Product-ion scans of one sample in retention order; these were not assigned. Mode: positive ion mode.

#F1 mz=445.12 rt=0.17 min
BEGIN PEAKS
120.19,14
128.29,16
128.31,14
128.38,12
143.04,14
191.63,12
191.65,15
191.73,13
191.78,19
191.86,12
200.62,18
207.63,12
239.55,14
262.79,16
283.68,31
341.02,12
341.41,47
429.09,100
END PEAKS

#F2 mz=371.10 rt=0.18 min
BEGIN PEAKS
91.89,21
91.93,14
91.98,10
120.19,17
128.34,10
128.38,14
128.44,10
143.04,14
191.70,11
191.77,20
191.86,14
200.62,22
239.55,14
283.68,27
341.41,43
343.23,13
348.92,9
355.07,100
END PEAKS

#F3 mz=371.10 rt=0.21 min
BEGIN PEAKS
91.84,15
91.87,13
91.89,10
91.97,9
120.19,13
128.27,11
128.36,9
143.04,13
191.60,13
191.76,14
191.84,10
199.74,9
200.62,15
262.80,12
283.68,29
341.43,39
343.25,12
355.07,100
END PEAKS

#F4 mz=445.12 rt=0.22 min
BEGIN PEAKS
120.19,9
128.28,12
128.30,9
128.34,9
128.39,11
191.61,12
191.69,10
191.78,22
191.81,11
191.89,10
200.62,12
207.64,10
239.56,10
262.79,16
283.68,32
341.44,42
343.24,10
429.09,100
END PEAKS

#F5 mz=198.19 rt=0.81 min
BEGIN PEAKS
53.70,4
53.72,4
53.73,4
53.74,2
53.77,2
68.97,2
69.01,2
84.96,54
85.35,2
91.88,2
114.95,4
142.95,3
154.95,9
170.94,100
188.96,28
END PEAKS

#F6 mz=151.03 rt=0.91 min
BEGIN PEAKS
53.70,25
53.70,28
53.72,22
53.73,24
53.75,22
68.97,18
69.00,12
69.01,15
69.03,13
69.06,10
69.07,9
85.35,18
91.82,15
91.89,14
91.91,9
112.01,100
130.02,20
143.02,12
END PEAKS

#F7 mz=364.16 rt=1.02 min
BEGIN PEAKS
91.84,11
91.86,13
128.27,9
185.04,62
185.08,32
191.62,12
191.65,11
191.77,14
191.79,11
200.62,11
203.05,100
262.80,9
267.07,11
283.68,18
305.09,11
341.43,24
343.25,9
347.09,13
END PEAKS

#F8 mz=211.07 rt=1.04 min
BEGIN PEAKS
53.69,11
53.71,16
53.74,10
53.76,7
68.96,5
68.98,7
68.99,6
69.00,6
69.05,5
70.06,5
85.35,8
91.83,6
91.87,5
143.03,4
166.08,24
169.06,4
191.76,6
194.04,100
END PEAKS

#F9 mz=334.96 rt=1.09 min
BEGIN PEAKS
85.35,10
85.36,14
91.84,17
91.85,12
91.86,12
91.89,12
91.94,12
91.96,11
120.18,14
143.03,11
191.60,11
191.67,15
191.76,18
200.62,13
215.02,38
237.00,100
262.79,14
283.68,27
END PEAKS

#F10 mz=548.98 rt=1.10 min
BEGIN PEAKS
143.03,12
191.56,12
191.60,12
191.62,9
191.66,11
191.68,11
191.72,9
191.77,16
191.80,8
200.62,16
262.80,11
283.68,26
307.67,8
341.45,32
343.25,11
356.95,100
451.01,26
467.20,22
END PEAKS

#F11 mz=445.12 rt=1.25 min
BEGIN PEAKS
120.18,11
128.30,15
143.02,13
191.61,12
191.64,18
191.70,13
191.77,12
191.80,12
191.84,13
200.62,19
207.64,11
262.80,13
283.68,32
307.66,12
341.37,37
343.24,12
359.03,13
429.09,100
END PEAKS

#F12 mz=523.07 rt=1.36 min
BEGIN PEAKS
143.02,8
182.08,33
191.62,7
191.66,6
191.67,6
191.71,8
191.76,11
191.84,6
200.62,12
239.53,9
262.80,6
283.68,18
341.43,23
343.25,8
363.15,7
443.11,100
467.20,15
474.93,6
END PEAKS

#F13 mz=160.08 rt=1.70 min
BEGIN PEAKS
53.71,17
53.72,23
53.73,16
53.73,11
53.75,14
53.79,8
68.98,8
69.00,13
69.01,9
69.03,9
69.06,5
69.09,6
85.36,10
91.86,7
91.91,7
98.10,100
142.09,20
143.03,5
END PEAKS

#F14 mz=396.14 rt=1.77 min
BEGIN PEAKS
120.19,17
128.30,15
128.37,15
151.06,62
191.66,18
191.73,13
191.76,23
191.81,20
191.89,19
200.62,17
207.64,14
239.54,13
262.79,13
283.10,98
283.68,39
341.45,53
343.24,17
378.14,100
END PEAKS

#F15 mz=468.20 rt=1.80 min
BEGIN PEAKS
120.19,11
128.38,10
143.03,10
191.71,9
191.74,11
191.78,9
191.86,9
199.74,10
200.62,13
239.54,10
262.79,9
283.68,24
330.14,100
341.43,31
343.24,12
372.15,16
432.18,37
450.19,14
END PEAKS

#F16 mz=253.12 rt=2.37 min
BEGIN PEAKS
69.00,13
69.02,20
69.06,18
69.07,12
85.34,16
91.90,14
91.93,13
98.98,12
120.08,100
128.39,13
143.03,11
174.99,11
191.77,22
191.88,12
199.74,10
200.62,12
235.11,48
239.54,10
END PEAKS

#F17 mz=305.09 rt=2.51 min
BEGIN PEAKS
85.35,15
91.88,10
91.90,10
91.92,8
91.94,10
120.19,12
128.37,7
128.42,10
129.05,100
143.03,10
191.74,10
191.80,8
191.86,9
191.94,8
200.62,8
239.54,7
262.81,7
283.68,19
END PEAKS

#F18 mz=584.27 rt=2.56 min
BEGIN PEAKS
191.73,13
191.76,11
191.77,13
191.81,11
191.84,9
191.90,9
191.93,10
200.62,12
204.09,21
219.13,18
239.54,13
283.68,25
341.42,40
343.25,9
366.14,100
422.21,68
467.21,26
572.13,25
END PEAKS

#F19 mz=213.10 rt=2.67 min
BEGIN PEAKS
51.91,6
53.73,20
53.75,25
53.77,18
53.79,13
53.82,12
69.01,8
69.03,15
69.04,8
69.06,14
85.35,11
91.90,10
91.95,9
143.03,6
185.10,100
191.76,13
191.91,6
191.99,6
END PEAKS

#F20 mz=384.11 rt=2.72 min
BEGIN PEAKS
128.34,4
128.39,3
128.46,3
143.02,4
173.05,5
191.72,5
191.80,5
191.91,6
199.74,4
200.62,5
207.65,3
252.07,100
262.81,5
283.68,11
341.39,14
343.26,5
348.93,3
353.17,8
END PEAKS

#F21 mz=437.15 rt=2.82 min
BEGIN PEAKS
120.19,12
128.34,9
128.36,9
143.03,11
191.70,10
191.80,9
191.84,9
191.86,9
191.92,8
199.74,8
200.62,11
207.63,9
239.54,9
261.07,12
261.12,100
262.78,9
283.68,20
341.41,28
END PEAKS

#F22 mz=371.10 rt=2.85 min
BEGIN PEAKS
91.86,8
91.89,12
91.93,8
91.97,7
92.02,7
120.19,10
128.36,7
143.03,8
191.70,8
191.77,12
191.85,10
200.63,11
239.54,8
262.78,9
283.68,19
341.39,29
343.23,10
355.07,100
END PEAKS

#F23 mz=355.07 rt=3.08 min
BEGIN PEAKS
85.34,20
91.88,14
91.90,13
91.93,14
120.19,11
128.32,13
143.03,15
191.68,12
197.07,14
200.62,12
262.79,12
267.00,42
268.98,16
283.68,24
285.01,100
316.97,11
341.37,36
343.23,14
END PEAKS

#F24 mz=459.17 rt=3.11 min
BEGIN PEAKS
120.19,10
128.38,8
143.03,9
191.68,13
191.71,11
191.76,15
191.87,9
197.09,38
200.62,12
239.54,11
262.79,9
283.68,22
298.14,8
326.13,100
341.33,8
341.38,30
343.24,11
441.16,14
END PEAKS

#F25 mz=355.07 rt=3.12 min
BEGIN PEAKS
85.34,14
91.90,17
91.93,11
92.00,10
120.19,15
143.03,12
191.68,11
191.75,10
191.82,10
200.62,12
239.54,13
262.79,11
267.00,34
268.98,17
283.68,22
285.01,100
341.36,25
343.24,12
END PEAKS

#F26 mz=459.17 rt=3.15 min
BEGIN PEAKS
120.19,8
128.35,8
128.39,6
143.04,6
191.69,7
191.72,9
191.77,16
191.80,6
191.88,6
197.09,36
200.62,8
239.55,7
283.07,8
283.68,16
298.14,6
326.13,100
341.35,22
441.16,16
END PEAKS

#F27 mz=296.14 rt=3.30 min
BEGIN PEAKS
85.35,11
88.78,4
91.87,7
91.90,8
91.92,7
91.95,7
128.39,7
143.02,5
150.08,100
173.06,6
191.71,7
191.89,6
199.75,4
200.62,8
207.65,5
213.66,4
262.80,6
283.68,14
END PEAKS

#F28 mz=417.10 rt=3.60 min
BEGIN PEAKS
120.18,15
127.04,12
128.31,13
128.40,16
143.03,12
191.63,10
191.70,18
191.77,11
191.92,11
200.62,16
239.54,15
241.07,100
262.80,14
283.68,31
303.07,18
307.67,10
341.40,46
343.24,14
END PEAKS

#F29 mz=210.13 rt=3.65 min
BEGIN PEAKS
191.09,28
192.10,100
193.10,50
END PEAKS

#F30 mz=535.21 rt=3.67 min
BEGIN PEAKS
191.09,7
192.10,26
193.10,12
210.13,100
END PEAKS

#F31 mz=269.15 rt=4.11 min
BEGIN PEAKS
69.01,15
69.02,21
69.05,36
69.08,27
85.36,24
91.89,14
91.92,26
91.97,16
143.04,14
164.11,51
181.13,23
191.71,14
191.76,15
191.95,19
200.63,17
223.14,67
227.14,27
251.14,100
END PEAKS

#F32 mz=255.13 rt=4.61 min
BEGIN PEAKS
69.00,13
69.01,23
69.04,17
69.08,12
85.36,13
91.88,14
91.92,10
91.97,12
120.19,13
128.32,11
128.43,11
143.04,13
167.12,27
191.77,16
200.62,15
209.13,47
237.12,100
239.55,11
END PEAKS

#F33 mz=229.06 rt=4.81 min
BEGIN PEAKS
53.73,38
53.74,33
53.75,28
53.76,30
69.01,21
69.04,17
69.06,20
84.04,26
85.36,18
91.88,16
91.92,13
91.93,15
173.06,18
184.08,14
186.06,27
191.88,15
200.62,17
212.04,100
END PEAKS

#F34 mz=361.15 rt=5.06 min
BEGIN PEAKS
85.35,25
91.89,25
91.92,13
91.94,13
120.19,15
128.33,15
143.03,17
185.12,13
191.70,17
191.78,14
191.89,15
191.97,13
200.62,15
239.54,17
283.68,33
325.13,17
341.41,47
343.14,100
END PEAKS

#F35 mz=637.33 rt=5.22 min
BEGIN PEAKS
173.07,5
191.73,4
200.63,4
262.78,4
283.68,8
341.43,11
343.22,4
353.20,6
379.27,8
397.28,34
443.29,100
461.30,8
467.17,8
474.91,4
480.74,9
573.32,11
591.33,53
619.33,5
END PEAKS

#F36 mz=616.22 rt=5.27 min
BEGIN PEAKS
191.70,13
191.77,14
191.94,13
200.63,14
239.53,12
262.79,13
283.68,29
341.44,44
343.23,11
371.13,22
389.14,20
407.16,16
417.14,26
435.15,100
467.17,29
474.93,11
572.11,24
598.21,31
END PEAKS

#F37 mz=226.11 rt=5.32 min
BEGIN PEAKS
53.73,33
53.74,50
53.75,59
53.78,47
69.02,33
69.04,27
69.08,24
85.36,32
91.92,26
91.97,17
143.03,17
150.09,100
180.10,22
190.09,18
191.77,23
208.10,38
END PEAKS

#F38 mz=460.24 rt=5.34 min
BEGIN PEAKS
120.19,15
128.38,13
128.42,13
143.03,12
191.71,12
191.77,25
191.82,12
191.86,14
200.63,14
239.54,13
262.79,11
283.68,24
341.44,38
343.24,12
372.23,12
397.21,30
416.26,26
443.21,100
END PEAKS

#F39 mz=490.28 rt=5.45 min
BEGIN PEAKS
120.19,10
128.33,9
143.04,9
190.97,9
190.98,13
191.00,10
191.75,10
191.77,13
191.81,9
191.82,9
191.87,10
200.63,13
262.79,10
283.68,24
341.41,32
343.23,9
467.18,20
473.26,100
END PEAKS

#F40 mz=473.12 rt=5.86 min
BEGIN PEAKS
120.19,7
128.27,6
128.38,6
128.43,5
143.03,6
191.61,8
191.68,7
191.76,8
191.80,6
200.63,7
201.08,100
262.79,6
283.68,14
297.09,5
341.39,20
343.23,7
377.11,74
467.18,14
END PEAKS

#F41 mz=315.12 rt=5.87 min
BEGIN PEAKS
76.92,7
85.35,15
88.78,9
91.84,13
91.86,14
91.90,11
91.95,12
120.19,13
128.34,10
143.03,9
191.61,8
191.69,12
191.77,12
200.63,11
239.54,10
283.68,24
297.11,100
307.68,8
END PEAKS

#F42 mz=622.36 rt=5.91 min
BEGIN PEAKS
191.63,7
191.71,9
191.73,7
191.76,9
191.77,14
191.84,7
200.63,10
239.55,8
283.68,22
316.91,7
341.40,28
343.24,8
353.20,7
467.18,20
474.94,9
572.14,21
587.32,11
605.34,100
END PEAKS

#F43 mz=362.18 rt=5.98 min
BEGIN PEAKS
85.36,24
91.84,17
91.87,24
91.90,15
91.95,15
120.19,16
128.30,15
143.03,15
151.11,29
169.12,73
191.65,16
200.63,20
239.54,13
262.79,16
283.68,37
327.14,28
341.43,52
345.15,100
END PEAKS

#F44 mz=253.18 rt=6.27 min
BEGIN PEAKS
68.98,10
68.99,17
69.00,10
69.02,18
69.08,13
85.35,15
91.84,13
91.88,13
91.91,12
120.18,12
128.31,10
143.03,11
179.11,11
191.66,13
191.76,9
200.62,13
217.12,32
235.13,100
END PEAKS

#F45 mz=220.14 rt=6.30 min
BEGIN PEAKS
53.71,10
53.72,11
53.72,16
53.73,14
53.74,13
53.77,8
69.00,8
69.02,8
69.03,6
69.05,6
85.35,10
91.86,7
91.89,7
91.93,5
143.04,6
191.80,5
200.62,7
203.11,100
END PEAKS

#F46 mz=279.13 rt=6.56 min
BEGIN PEAKS
68.98,16
68.99,18
69.00,28
69.01,25
69.06,16
85.34,26
91.85,16
91.88,19
120.19,17
175.12,20
191.12,33
191.78,16
200.63,17
219.11,32
233.13,17
237.12,100
251.14,37
261.12,65
END PEAKS

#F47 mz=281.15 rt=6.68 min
BEGIN PEAKS
134.10,37
148.11,10
175.12,11
176.11,35
179.12,4
193.13,21
203.12,3
221.13,73
235.14,7
239.14,39
245.13,8
253.15,100
263.14,76
END PEAKS

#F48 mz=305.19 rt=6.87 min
BEGIN PEAKS
85.35,14
91.86,10
91.88,10
91.90,9
91.93,9
91.95,8
120.20,10
128.34,9
128.39,11
143.05,9
180.10,100
191.67,11
191.76,10
200.63,10
207.64,11
239.57,10
262.80,9
283.68,22
END PEAKS

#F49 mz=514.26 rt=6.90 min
BEGIN PEAKS
143.03,10
173.07,11
191.66,12
191.70,8
191.82,10
191.85,12
191.93,10
200.63,13
207.64,8
283.68,23
341.39,33
343.24,11
353.19,19
467.19,23
474.91,10
479.22,14
480.74,28
497.24,100
END PEAKS

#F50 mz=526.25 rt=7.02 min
BEGIN PEAKS
159.03,20
177.04,9
200.62,8
271.21,11
283.68,14
317.05,47
331.23,32
332.23,18
335.06,25
341.41,19
349.24,37
350.24,18
353.07,85
467.19,14
489.24,9
490.25,8
507.26,100
508.26,69
END PEAKS

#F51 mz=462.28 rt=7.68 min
BEGIN PEAKS
128.32,8
128.40,7
173.09,5
191.68,8
191.76,13
191.87,8
191.95,8
200.62,9
239.55,5
262.79,9
283.68,16
341.39,28
343.24,11
348.94,5
351.23,11
353.25,8
426.26,100
444.27,44
END PEAKS

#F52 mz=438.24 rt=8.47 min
BEGIN PEAKS
120.19,5
128.40,6
128.46,6
143.03,6
180.10,100
191.76,5
191.79,5
191.80,5
191.86,5
191.92,4
200.62,7
239.54,5
262.80,6
283.68,11
305.19,64
341.39,17
343.24,5
420.23,5
END PEAKS

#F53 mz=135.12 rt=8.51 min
BEGIN PEAKS
51.91,6
53.75,32
53.76,30
53.78,24
53.83,17
69.03,15
69.04,24
69.08,17
69.09,11
79.05,25
85.35,17
91.91,14
91.93,12
91.97,13
92.01,11
92.04,8
93.07,52
107.09,100
END PEAKS

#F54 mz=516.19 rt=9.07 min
BEGIN PEAKS
143.04,4
191.78,4
191.82,5
191.86,5
191.91,4
191.93,4
191.97,5
192.05,3
200.62,6
239.55,4
262.80,4
283.68,9
286.26,4
323.13,18
341.42,13
343.25,5
467.19,9
499.16,100
END PEAKS

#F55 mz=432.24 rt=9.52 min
BEGIN PEAKS
120.18,6
128.43,6
143.03,7
168.18,4
191.84,6
191.99,7
192.16,4
199.74,4
200.63,7
207.63,4
239.53,6
262.79,7
281.10,8
283.68,12
341.42,17
343.23,5
369.17,5
387.18,100
END PEAKS

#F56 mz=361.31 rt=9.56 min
BEGIN PEAKS
85.35,20
91.94,17
91.96,12
92.03,11
120.18,15
128.44,12
143.03,14
191.76,13
191.84,11
191.96,11
197.19,14
200.63,14
239.53,12
262.79,11
283.68,27
299.22,100
341.39,41
343.23,11
END PEAKS

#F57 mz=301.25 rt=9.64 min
BEGIN PEAKS
85.35,18
88.77,9
91.96,17
92.00,12
92.05,11
120.19,10
128.41,12
128.48,9
143.04,13
191.77,9
191.82,11
191.90,11
191.96,10
200.63,14
239.55,10
262.78,14
283.24,100
283.68,23
END PEAKS

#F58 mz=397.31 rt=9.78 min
BEGIN PEAKS
120.19,9
128.44,10
128.49,7
143.03,7
168.18,5
191.77,8
191.84,7
191.93,9
192.12,6
199.74,5
200.62,12
207.63,5
262.79,7
283.68,18
335.22,100
341.46,26
343.23,6
379.31,20
END PEAKS

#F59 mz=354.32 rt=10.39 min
BEGIN PEAKS
85.36,26
91.88,16
91.90,20
91.93,22
91.96,16
120.19,22
143.03,17
191.77,31
191.84,16
191.96,15
200.62,20
262.79,21
274.14,15
283.68,37
313.29,30
331.30,100
341.45,55
343.23,16
END PEAKS

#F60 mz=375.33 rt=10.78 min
BEGIN PEAKS
91.95,16
91.96,14
91.99,12
92.02,11
92.05,11
128.42,11
143.03,10
191.77,12
191.86,10
191.99,12
200.62,13
211.20,25
239.55,10
262.78,13
283.68,28
313.24,100
341.46,35
343.23,11
END PEAKS

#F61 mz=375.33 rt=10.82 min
BEGIN PEAKS
91.94,18
91.97,11
91.99,10
92.04,11
120.19,12
128.41,9
128.46,9
143.03,11
191.76,14
191.88,11
191.97,11
200.62,10
211.20,18
262.79,10
283.68,23
313.24,100
341.47,32
343.24,11
END PEAKS

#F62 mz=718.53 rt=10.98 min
BEGIN PEAKS
191.79,7
191.82,6
191.85,6
191.92,5
199.74,5
200.62,6
239.54,5
283.68,18
287.26,6
309.19,8
341.46,19
343.23,8
467.17,13
474.94,6
547.33,5
572.13,16
672.72,12
701.50,100
END PEAKS

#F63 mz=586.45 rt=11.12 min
BEGIN PEAKS
191.77,16
191.79,11
191.86,9
191.92,9
192.00,9
199.74,7
200.62,10
239.54,9
262.78,10
283.68,18
307.67,8
341.43,30
343.22,10
415.25,8
467.16,21
474.94,7
569.42,100
572.12,17
END PEAKS

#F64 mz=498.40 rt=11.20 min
BEGIN PEAKS
128.33,6
128.38,9
128.43,8
191.76,12
191.81,8
191.84,6
191.87,9
200.62,10
207.63,6
262.79,9
283.68,17
341.36,6
341.47,29
343.23,6
467.17,18
474.92,7
480.79,7
481.37,100
END PEAKS

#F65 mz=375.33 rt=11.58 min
BEGIN PEAKS
91.92,25
91.97,16
92.02,16
120.19,14
128.38,14
128.43,13
143.03,17
191.76,19
191.84,16
191.93,13
200.62,17
211.21,20
239.54,13
262.79,13
283.68,30
313.24,100
341.47,45
343.23,14
END PEAKS

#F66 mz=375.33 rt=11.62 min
BEGIN PEAKS
91.90,14
91.92,23
91.94,15
91.96,16
120.18,17
128.38,17
143.03,18
191.76,29
191.92,17
191.99,13
200.62,22
211.20,28
239.54,17
262.79,16
283.68,32
313.24,100
341.48,51
343.23,13
END PEAKS

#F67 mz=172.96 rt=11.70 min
BEGIN PEAKS
53.73,28
53.75,30
53.75,29
53.77,26
53.79,18
53.81,16
69.01,15
69.03,25
69.06,16
69.08,10
85.37,15
91.90,15
91.92,10
91.95,12
92.00,11
131.93,100
143.02,10
173.06,13
END PEAKS

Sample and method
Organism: Homo sapiens
MS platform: LTQ Orbitrap
Treatment: bilberry (Vaccinium myrtillus) supplement
Material: urine
Time: 24 h
Method: positive ionization, DDA, LTQ Orbitrap
Dataset: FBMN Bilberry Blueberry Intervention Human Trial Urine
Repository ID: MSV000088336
